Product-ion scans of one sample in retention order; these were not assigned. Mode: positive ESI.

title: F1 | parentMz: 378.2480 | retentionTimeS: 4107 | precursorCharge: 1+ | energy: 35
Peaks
132.985[13], 153.020[12], 207.260[15], 325.233[9], 329.056[21],
341.313[11], 342.759[47], 350.163[12], 353.146[19], 359.352[10],
360.409[100], 361.219[61], 362.352[12], 369.454[11]

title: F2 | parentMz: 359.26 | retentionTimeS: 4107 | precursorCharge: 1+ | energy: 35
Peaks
187.223[2], 247.254[3], 251.251[12], 254.296[3], 265.122[3],
313.363[3], 323.125[25], 341.275[100], 342.298[4]

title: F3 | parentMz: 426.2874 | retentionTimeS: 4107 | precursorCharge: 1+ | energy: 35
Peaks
125.108[8], 199.229[6], 254.144[5], 287.057[5], 337.272[7],
355.370[20], 365.665[7], 366.407[5], 373.263[100], 385.191[6],
389.461[6], 391.062[24], 394.951[5], 408.238[23]

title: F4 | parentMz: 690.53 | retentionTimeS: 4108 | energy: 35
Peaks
461.930[18], 496.987[8], 504.576[12], 576.482[13], 582.245[38],
595.092[24], 636.131[88], 644.048[88], 647.177[43], 654.514[100],
672.739[74]

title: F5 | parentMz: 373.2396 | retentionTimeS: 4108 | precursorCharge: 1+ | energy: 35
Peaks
257.142[3], 279.167[3], 317.251[5], 337.269[14], 355.367[100]

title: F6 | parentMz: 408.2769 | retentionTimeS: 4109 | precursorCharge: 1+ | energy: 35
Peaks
262.861[8], 267.984[11], 307.198[7], 315.393[10], 328.360[55],
337.358[48], 359.071[10], 362.272[42], 370.393[9], 379.164[10],
390.444[42], 391.226[100], 392.874[56]

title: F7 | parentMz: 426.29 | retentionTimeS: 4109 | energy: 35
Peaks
204.993[3], 211.903[4], 241.017[6], 278.106[3], 287.247[3],
316.236[3], 336.168[3], 355.395[40], 365.377[4], 373.259[100],
384.402[7], 390.741[34], 407.835[21], 409.150[11]

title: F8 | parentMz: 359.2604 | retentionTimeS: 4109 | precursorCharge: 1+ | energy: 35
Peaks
101.063[3], 166.980[2], 251.241[12], 258.076[4], 265.295[3],
277.156[3], 290.056[3], 292.250[7], 313.217[5], 323.310[11],
341.226[100]

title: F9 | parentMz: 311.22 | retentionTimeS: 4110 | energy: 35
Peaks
122.993[5], 181.191[6], 195.041[5], 209.179[4], 215.147[3],
232.975[3], 250.856[4], 253.076[4], 256.994[3], 265.198[5],
267.207[2], 275.206[21], 283.213[3], 293.205[100]

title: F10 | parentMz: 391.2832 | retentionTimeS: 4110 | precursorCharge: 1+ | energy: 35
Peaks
148.956[94], 149.999[77], 167.078[43], 177.092[14], 185.109[19],
261.217[40], 262.233[18], 279.340[30], 280.105[75], 343.159[27],
356.906[36], 361.278[40], 374.230[100], 375.288[60]

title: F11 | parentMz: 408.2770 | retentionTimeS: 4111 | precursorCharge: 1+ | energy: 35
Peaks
199.094[14], 202.111[13], 210.862[21], 233.941[21], 295.229[30],
323.203[21], 332.400[15], 341.398[49], 349.320[18], 355.188[39],
372.157[15], 389.655[38], 390.708[100], 391.340[55]

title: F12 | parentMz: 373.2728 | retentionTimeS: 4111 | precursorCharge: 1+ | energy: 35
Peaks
317.211[2], 319.310[5], 337.244[9], 355.297[100]

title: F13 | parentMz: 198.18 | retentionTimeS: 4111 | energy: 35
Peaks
69.077[5], 71.924[4], 82.924[14], 86.093[27], 87.084[14],
96.887[100], 106.952[27], 110.905[36], 113.996[8], 124.895[8],
156.851[6], 157.904[4], 161.207[14], 170.104[4]

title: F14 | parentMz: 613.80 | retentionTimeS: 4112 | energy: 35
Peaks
257.114[13], 347.302[19], 405.495[34], 442.131[18], 473.671[30],
483.408[19], 523.508[17], 530.812[100], 535.173[20], 566.043[36],
568.088[26], 575.250[50], 577.045[20], 595.965[45]

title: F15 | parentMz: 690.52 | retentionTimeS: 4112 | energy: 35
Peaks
365.141[46], 398.928[91], 525.485[73], 600.602[36], 673.064[100]

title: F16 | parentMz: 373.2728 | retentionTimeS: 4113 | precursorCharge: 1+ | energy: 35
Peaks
319.177[3], 337.230[8], 355.360[100]

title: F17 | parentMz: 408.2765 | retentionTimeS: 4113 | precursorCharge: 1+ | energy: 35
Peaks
194.982[26], 203.179[41], 210.206[24], 301.256[27], 337.343[36],
341.010[51], 355.267[50], 359.317[38], 372.305[42], 372.985[45],
390.346[100], 391.140[26], 393.256[35], 404.027[38]

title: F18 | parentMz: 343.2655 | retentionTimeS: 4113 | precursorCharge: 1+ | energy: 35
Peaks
109.045[2], 325.232[100]

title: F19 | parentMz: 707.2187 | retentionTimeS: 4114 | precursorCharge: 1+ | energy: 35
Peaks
205.921[3], 365.270[100], 455.318[8], 489.098[7], 511.443[4],
620.680[6], 643.346[3], 646.599[11], 647.962[8], 670.426[6],
685.529[32], 689.544[14], 691.660[6]

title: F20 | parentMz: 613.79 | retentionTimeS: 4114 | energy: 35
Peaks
203.146[27], 211.161[30], 353.152[47], 403.017[86], 415.148[37],
439.382[57], 480.966[49], 515.946[44], 522.458[41], 525.851[27],
585.565[52], 595.472[100], 596.431[77], 604.628[35]

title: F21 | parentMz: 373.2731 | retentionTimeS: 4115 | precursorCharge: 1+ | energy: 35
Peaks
319.194[2], 337.310[7], 355.320[100]

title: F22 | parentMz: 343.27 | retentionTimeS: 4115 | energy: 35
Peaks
307.123[3], 308.016[2], 325.283[100]

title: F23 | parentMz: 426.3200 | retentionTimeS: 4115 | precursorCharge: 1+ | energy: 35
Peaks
254.315[3], 355.158[21], 373.341[100], 384.875[2], 387.818[2],
390.863[12], 409.290[3], 417.284[6]

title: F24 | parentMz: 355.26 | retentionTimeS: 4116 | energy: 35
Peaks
159.083[3], 177.041[3], 193.159[3], 199.248[2], 201.126[3],
209.246[5], 213.238[7], 245.148[7], 255.275[5], 259.267[3],
261.319[12], 313.878[16], 319.240[32], 337.259[100]

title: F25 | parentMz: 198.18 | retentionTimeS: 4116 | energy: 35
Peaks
73.922[24], 79.007[21], 81.025[66], 82.949[100], 84.946[23],
92.890[19], 95.004[41], 96.913[98], 107.014[69], 108.939[20],
121.072[49], 139.051[49], 180.001[40], 181.083[20]

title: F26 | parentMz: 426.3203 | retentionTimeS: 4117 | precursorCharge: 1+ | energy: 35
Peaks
355.286[21], 373.194[100], 390.160[5], 391.110[14], 408.209[3],
409.032[3]

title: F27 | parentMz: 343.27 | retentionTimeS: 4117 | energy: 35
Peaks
123.021[10], 139.015[11], 167.039[9], 197.077[9], 224.082[8],
247.305[24], 255.260[24], 256.857[8], 269.178[7], 300.243[19],
301.123[26], 308.294[6], 324.790[100], 326.115[22]

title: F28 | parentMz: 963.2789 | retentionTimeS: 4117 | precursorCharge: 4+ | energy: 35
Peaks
900.418[9], 1909.906[46], 1913.252[44], 1928.872[21], 1960.467[13],
1975.436[21], 1978.081[57], 1981.179[72], 1982.671[9], 1989.672[10],
1992.212[15], 1994.462[27], 1998.958[100], 1999.745[18]

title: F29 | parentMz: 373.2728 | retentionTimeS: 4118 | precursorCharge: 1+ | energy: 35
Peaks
214.093[2], 282.284[2], 338.413[11], 355.793[16], 356.429[100]

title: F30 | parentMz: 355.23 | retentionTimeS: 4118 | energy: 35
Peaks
199.200[6], 209.116[5], 213.257[8], 227.097[10], 237.160[5],
239.165[4], 241.256[5], 245.118[7], 273.288[6], 295.227[4],
313.170[8], 313.845[14], 319.243[23], 337.228[100]

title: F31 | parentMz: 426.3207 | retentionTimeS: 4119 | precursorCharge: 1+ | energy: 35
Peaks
355.257[20], 373.176[100], 390.934[20], 408.182[4], 409.033[4]

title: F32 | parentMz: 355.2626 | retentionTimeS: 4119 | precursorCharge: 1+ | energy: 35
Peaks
199.142[9], 209.126[6], 213.119[4], 215.143[4], 227.132[8],
237.140[3], 241.227[11], 245.277[11], 261.260[3], 273.133[9],
309.285[3], 313.926[17], 319.258[34], 337.231[100]

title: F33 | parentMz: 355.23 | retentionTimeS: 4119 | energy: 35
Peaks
173.212[6], 199.230[4], 209.033[5], 213.122[7], 241.191[9],
245.228[11], 255.078[6], 261.321[5], 295.156[8], 299.112[4],
309.239[9], 313.823[16], 319.332[24], 337.294[100]

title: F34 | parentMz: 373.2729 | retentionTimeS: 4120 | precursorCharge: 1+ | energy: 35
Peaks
324.988[4], 338.263[17], 342.946[3], 355.745[33], 356.401[100],
357.179[2]

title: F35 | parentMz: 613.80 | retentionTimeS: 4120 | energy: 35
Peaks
259.247[26], 273.222[32], 301.671[43], 355.057[21], 371.188[29],
399.005[42], 413.088[34], 526.550[18], 530.957[32], 555.367[22],
568.688[100], 575.637[30], 596.598[46], 599.642[40]

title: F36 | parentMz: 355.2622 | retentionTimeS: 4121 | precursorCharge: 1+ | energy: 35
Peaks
145.141[7], 199.143[10], 213.035[13], 227.132[16], 241.208[12],
245.165[6], 255.133[5], 261.272[7], 273.293[9], 295.177[8],
313.854[24], 319.384[25], 336.705[9], 337.350[100]

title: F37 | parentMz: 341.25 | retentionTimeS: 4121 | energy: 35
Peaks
108.920[2], 135.110[4], 148.956[3], 163.124[2], 171.119[2],
185.225[4], 197.013[3], 217.051[5], 227.205[4], 263.142[2],
305.184[4], 322.140[2], 323.328[100]

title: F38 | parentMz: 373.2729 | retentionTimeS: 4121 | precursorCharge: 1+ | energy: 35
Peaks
320.204[4], 325.074[6], 338.252[6], 356.283[100]

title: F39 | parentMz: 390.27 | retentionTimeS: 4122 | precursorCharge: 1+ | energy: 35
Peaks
146.953[3], 240.974[3], 287.224[4], 292.994[3], 325.213[5],
327.212[8], 341.238[100], 345.654[3], 348.733[3], 354.680[10],
355.286[20], 359.078[29], 372.318[10], 373.220[28]

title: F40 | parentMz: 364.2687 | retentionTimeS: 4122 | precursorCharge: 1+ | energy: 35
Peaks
155.137[7], 273.719[16], 277.262[7], 287.188[9], 305.267[100],
315.231[9], 317.120[4], 320.365[4], 323.114[7], 328.204[5],
333.254[6], 335.231[4], 346.220[49], 347.186[58]

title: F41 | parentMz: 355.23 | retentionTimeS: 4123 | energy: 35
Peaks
199.113[7], 213.147[8], 227.250[12], 241.154[14], 245.226[7],
254.926[6], 259.180[7], 261.198[6], 273.280[4], 295.289[10],
309.169[5], 313.787[18], 319.324[29], 337.278[100]

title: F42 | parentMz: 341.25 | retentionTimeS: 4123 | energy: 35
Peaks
179.114[2], 193.155[2], 211.086[4], 227.142[3], 283.272[3],
295.292[3], 305.243[4], 323.238[100]

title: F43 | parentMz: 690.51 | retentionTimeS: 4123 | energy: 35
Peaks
311.331[26], 337.013[23], 391.376[16], 402.445[29], 544.436[33],
565.263[17], 593.684[33], 609.954[64], 627.804[15], 631.655[21],
637.422[18], 645.088[32], 652.149[25], 654.037[100]

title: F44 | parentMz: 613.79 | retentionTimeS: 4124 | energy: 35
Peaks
250.920[18], 261.170[17], 381.440[25], 435.499[43], 439.860[20],
480.139[30], 483.162[22], 485.066[20], 531.004[28], 533.678[33],
560.576[29], 577.787[70], 595.496[100], 596.129[27]

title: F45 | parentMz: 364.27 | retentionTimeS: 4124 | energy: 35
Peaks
113.126[6], 121.073[25], 127.049[5], 137.068[5], 185.055[8],
203.053[16], 234.117[7], 272.951[9], 277.260[11], 287.172[12],
305.159[91], 329.061[12], 346.666[100], 347.328[39]

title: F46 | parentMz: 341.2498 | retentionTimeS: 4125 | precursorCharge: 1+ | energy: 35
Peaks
195.057[3], 247.184[4], 267.222[3], 295.350[3], 305.247[2],
323.293[100]

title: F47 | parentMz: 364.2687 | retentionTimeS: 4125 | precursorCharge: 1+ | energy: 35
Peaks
107.136[6], 111.137[9], 132.988[8], 186.081[9], 203.165[7],
203.922[9], 259.086[6], 264.167[18], 305.275[47], 328.199[22],
330.174[9], 346.007[54], 347.229[100], 358.379[18]

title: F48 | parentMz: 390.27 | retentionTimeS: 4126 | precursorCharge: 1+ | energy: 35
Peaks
145.156[13], 154.933[3], 196.795[4], 250.265[7], 281.305[5],
313.107[10], 318.001[9], 332.159[4], 341.231[100], 348.830[20],
355.029[92], 359.143[20], 373.313[10]

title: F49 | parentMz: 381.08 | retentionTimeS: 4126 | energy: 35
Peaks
207.801[5], 209.088[7], 251.295[7], 267.114[14], 268.170[4],
271.136[3], 301.207[6], 309.111[4], 321.145[11], 323.780[4],
335.390[7], 352.091[4], 362.178[17], 363.324[100]

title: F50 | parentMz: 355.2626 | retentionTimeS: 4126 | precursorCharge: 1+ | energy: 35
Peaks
155.093[2], 243.053[2], 269.190[2], 283.226[3], 300.109[2],
311.127[6], 321.160[10], 323.223[5], 326.252[4], 339.259[100]

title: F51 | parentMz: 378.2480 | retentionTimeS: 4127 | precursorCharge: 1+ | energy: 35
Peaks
125.134[57], 131.159[40], 138.959[49], 166.915[41], 246.145[45],
247.117[45], 329.137[62], 337.166[100], 340.023[40], 342.932[58],
347.286[55], 350.083[53], 361.225[98], 368.844[68]

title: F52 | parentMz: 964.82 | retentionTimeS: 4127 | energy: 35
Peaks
549.461[21], 594.293[16], 666.886[17], 672.432[10], 754.939[14],
781.687[12], 831.012[24], 899.653[13], 901.454[10], 903.264[71],
906.766[19], 919.818[14], 920.500[26], 934.723[100]

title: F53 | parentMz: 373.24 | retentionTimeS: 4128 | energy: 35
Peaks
319.390[4], 337.313[7], 355.312[100]

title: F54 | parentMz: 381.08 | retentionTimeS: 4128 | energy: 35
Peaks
154.999[11], 225.107[5], 232.060[8], 253.042[9], 293.289[6],
308.682[7], 321.292[6], 335.729[5], 337.267[6], 344.412[13],
351.428[8], 361.989[24], 363.243[100], 372.308[10]

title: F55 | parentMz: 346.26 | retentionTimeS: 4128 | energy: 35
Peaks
180.276[77], 186.731[51], 195.149[19], 327.957[66], 329.024[100]

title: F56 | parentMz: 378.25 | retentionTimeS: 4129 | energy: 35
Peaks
113.050[12], 137.063[13], 154.932[12], 165.092[14], 183.114[12],
257.814[12], 288.706[15], 291.303[15], 295.053[12], 312.863[16],
328.677[17], 342.822[27], 359.962[100], 361.016[94]

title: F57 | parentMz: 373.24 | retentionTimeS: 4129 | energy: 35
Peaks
337.342[8], 355.350[100]

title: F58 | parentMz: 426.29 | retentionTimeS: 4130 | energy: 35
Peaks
132.867[4], 161.207[2], 355.310[21], 369.445[2], 373.295[100],
390.926[8], 408.019[3]

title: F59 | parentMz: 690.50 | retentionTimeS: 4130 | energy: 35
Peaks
298.253[24], 429.217[42], 556.597[43], 567.948[52], 590.097[35],
644.537[100], 655.253[13], 679.947[23]

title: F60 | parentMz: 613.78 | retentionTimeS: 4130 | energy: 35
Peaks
174.969[76], 225.285[43], 283.203[33], 373.028[65], 405.408[43],
442.959[23], 451.399[42], 490.254[99], 532.992[26], 594.778[100],
603.927[23]

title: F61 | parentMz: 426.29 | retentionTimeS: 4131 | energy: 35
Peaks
320.858[3], 355.418[6], 373.299[100], 390.108[3], 391.030[14],
408.303[15]

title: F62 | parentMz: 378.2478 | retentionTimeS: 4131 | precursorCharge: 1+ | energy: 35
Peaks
139.064[14], 172.991[18], 183.150[10], 189.011[10], 195.233[13],
259.180[8], 267.169[13], 269.008[10], 315.336[6], 325.308[6],
341.413[12], 343.245[10], 347.069[6], 360.906[100]

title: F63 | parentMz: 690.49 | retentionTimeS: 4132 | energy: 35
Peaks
349.162[90], 464.106[22], 528.177[83], 569.091[23], 590.994[33],
624.650[37], 660.388[60], 661.872[43], 672.173[64], 673.231[73],
681.243[100]

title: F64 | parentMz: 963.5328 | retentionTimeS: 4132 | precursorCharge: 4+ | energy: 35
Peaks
1207.375[16], 1885.123[17], 1906.080[29], 1916.812[19], 1934.585[81],
1955.327[13], 1959.405[29], 1973.321[12], 1977.170[22], 1980.740[40],
1985.329[95], 1988.859[56], 1996.607[100], 1997.664[27]

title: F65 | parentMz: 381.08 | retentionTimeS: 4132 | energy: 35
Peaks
181.109[17], 183.049[11], 203.089[12], 208.980[17], 261.092[12],
283.289[13], 293.239[24], 317.314[17], 319.290[19], 322.726[15],
334.224[18], 339.883[14], 362.327[21], 363.345[100]

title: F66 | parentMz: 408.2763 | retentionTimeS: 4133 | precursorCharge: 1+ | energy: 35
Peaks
184.945[17], 264.864[34], 270.254[29], 289.034[21], 341.414[7],
352.136[8], 359.270[33], 362.367[12], 364.762[34], 372.897[69],
377.457[71], 389.966[100], 390.699[87], 391.434[73]

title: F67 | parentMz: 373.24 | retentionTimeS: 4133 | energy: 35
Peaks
319.301[4], 337.396[13], 355.389[100]

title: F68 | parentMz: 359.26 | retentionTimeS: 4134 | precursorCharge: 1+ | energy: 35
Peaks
116.945[2], 243.246[3], 265.314[5], 310.279[2], 323.757[5],
341.297[100], 349.736[5]

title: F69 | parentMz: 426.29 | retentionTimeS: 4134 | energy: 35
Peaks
165.153[16], 254.865[14], 295.265[9], 301.126[8], 355.181[24],
355.828[7], 373.143[100], 389.908[8], 391.025[40]

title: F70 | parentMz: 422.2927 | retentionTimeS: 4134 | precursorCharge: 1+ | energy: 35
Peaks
180.917[29], 283.245[25], 297.224[29], 309.377[23], 337.156[100],
337.791[31], 355.218[62], 368.267[28], 369.391[24], 373.216[44],
386.910[41], 390.883[40], 404.242[100], 405.169[27]

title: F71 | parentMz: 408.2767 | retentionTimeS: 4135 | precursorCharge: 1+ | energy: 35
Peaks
155.145[6], 163.211[10], 297.263[6], 323.302[18], 341.318[6],
359.143[5], 359.919[6], 367.271[12], 373.437[12], 377.346[17],
390.444[100], 391.181[24], 392.475[13], 398.750[11]

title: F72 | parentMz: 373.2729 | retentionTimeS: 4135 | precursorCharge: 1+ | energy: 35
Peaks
262.848[5], 281.215[5], 316.329[3], 326.781[3], 327.382[3],
355.418[100]

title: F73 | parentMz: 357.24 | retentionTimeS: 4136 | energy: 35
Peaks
183.081[3], 200.014[3], 225.748[5], 227.248[2], 266.025[4],
283.054[5], 290.166[8], 301.201[4], 313.271[3], 314.361[2],
320.757[4], 326.103[4], 338.780[28], 339.383[100]

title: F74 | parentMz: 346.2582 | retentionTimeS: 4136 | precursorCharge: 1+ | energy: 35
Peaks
135.169[25], 140.855[20], 156.893[18], 218.112[24], 237.185[21],
241.173[29], 275.065[74], 279.170[59], 289.246[23], 293.024[78],
304.980[39], 311.051[58], 328.400[42], 329.202[100]

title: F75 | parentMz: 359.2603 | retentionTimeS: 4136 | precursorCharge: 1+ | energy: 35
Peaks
203.201[12], 245.260[27], 247.222[42], 251.258[49], 271.242[7],
323.289[10], 328.061[8], 341.253[100]

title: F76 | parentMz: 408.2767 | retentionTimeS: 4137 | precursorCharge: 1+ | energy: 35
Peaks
131.054[7], 161.153[4], 206.245[4], 215.156[5], 223.125[6],
310.130[5], 337.285[9], 341.147[10], 363.874[6], 367.272[4],
372.980[18], 377.062[7], 390.330[100], 391.137[26]

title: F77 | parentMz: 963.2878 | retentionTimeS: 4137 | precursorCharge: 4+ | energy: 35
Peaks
1879.375[23], 1890.326[31], 1908.436[35], 1919.612[100], 1926.576[32],
1935.567[28], 1945.489[32], 1953.197[41], 1969.199[27], 1970.780[34],
1981.108[38], 1982.861[29], 1990.835[52], 1992.172[65]

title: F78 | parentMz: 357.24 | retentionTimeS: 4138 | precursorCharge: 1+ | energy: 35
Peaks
163.050[3], 168.973[3], 245.289[3], 315.954[2], 321.197[4],
326.100[3], 339.359[100], 345.687[8]

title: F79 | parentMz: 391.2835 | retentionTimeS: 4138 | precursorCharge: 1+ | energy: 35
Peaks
148.853[100], 149.884[61], 214.839[24], 251.095[30], 261.162[61],
262.054[38], 278.792[33], 279.936[23], 341.224[37], 343.172[51],
356.726[41], 360.895[47], 374.212[93], 375.075[77]

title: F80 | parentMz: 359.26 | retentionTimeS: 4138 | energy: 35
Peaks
109.081[4], 184.988[7], 186.901[6], 251.208[43], 255.310[4],
265.190[3], 278.990[7], 313.295[11], 316.808[6], 317.719[5],
323.390[15], 328.361[7], 341.282[100], 342.196[10]

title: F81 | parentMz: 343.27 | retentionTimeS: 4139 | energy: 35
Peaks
307.288[3], 325.277[100]

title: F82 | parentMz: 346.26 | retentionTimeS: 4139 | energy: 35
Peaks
151.133[28], 156.845[67], 192.999[28], 219.227[32], 227.270[52],
241.089[51], 261.316[26], 269.049[49], 274.998[64], 279.109[35],
311.257[72], 315.271[70], 328.060[100], 329.099[91]

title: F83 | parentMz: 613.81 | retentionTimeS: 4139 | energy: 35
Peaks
295.285[100], 321.034[100], 522.225[17], 524.302[81], 554.535[41],
556.085[40], 567.612[93], 577.041[83]

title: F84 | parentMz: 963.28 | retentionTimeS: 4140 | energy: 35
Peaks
561.381[50], 714.695[8], 733.950[25], 849.264[12], 865.551[37],
872.693[11], 877.256[93], 900.089[49], 914.676[18], 933.649[47],
945.347[21], 952.250[100]

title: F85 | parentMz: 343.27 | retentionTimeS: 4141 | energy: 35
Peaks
184.785[2], 213.112[3], 243.032[2], 253.190[2], 307.172[3],
325.342[100]

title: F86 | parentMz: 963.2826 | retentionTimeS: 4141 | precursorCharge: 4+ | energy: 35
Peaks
1036.881[23], 1207.266[44], 1883.015[18], 1951.746[21], 1975.340[43],
1981.004[23], 1982.716[22], 1984.902[37], 1986.864[32], 1988.545[51],
1989.414[63], 1995.675[85], 1998.431[100], 1999.789[27]

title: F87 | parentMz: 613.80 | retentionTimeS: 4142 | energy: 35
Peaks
225.040[37], 227.103[29], 432.444[51], 453.499[51], 454.327[20],
481.666[56], 513.038[36], 516.751[68], 548.500[100], 564.997[80],
576.368[98], 581.710[78], 595.164[42], 596.123[54]

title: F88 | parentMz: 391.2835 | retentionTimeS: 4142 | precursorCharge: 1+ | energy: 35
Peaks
148.842[36], 254.046[61], 256.966[38], 261.907[23], 278.248[19],
280.109[50], 291.264[46], 343.142[100], 351.212[24], 360.846[34],
374.453[99]

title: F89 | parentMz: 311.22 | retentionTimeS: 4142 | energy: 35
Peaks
135.053[2], 138.890[2], 178.984[3], 189.058[3], 197.191[4],
224.982[6], 229.196[5], 233.183[3], 251.240[4], 269.333[4],
275.209[13], 283.351[3], 293.235[100], 301.732[16]

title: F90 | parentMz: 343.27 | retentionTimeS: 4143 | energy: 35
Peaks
307.085[2], 325.234[100]

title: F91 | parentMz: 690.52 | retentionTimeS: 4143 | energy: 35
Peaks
311.688[37], 469.114[100], 471.573[45], 542.347[30], 596.461[67],
610.390[38]

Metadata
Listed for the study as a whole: food metagenome, blank sample
Acquired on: LTQ-FT (Thermo Fisher Scientific)
Run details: food: Yogurt; organism: food metagenome
Dataset: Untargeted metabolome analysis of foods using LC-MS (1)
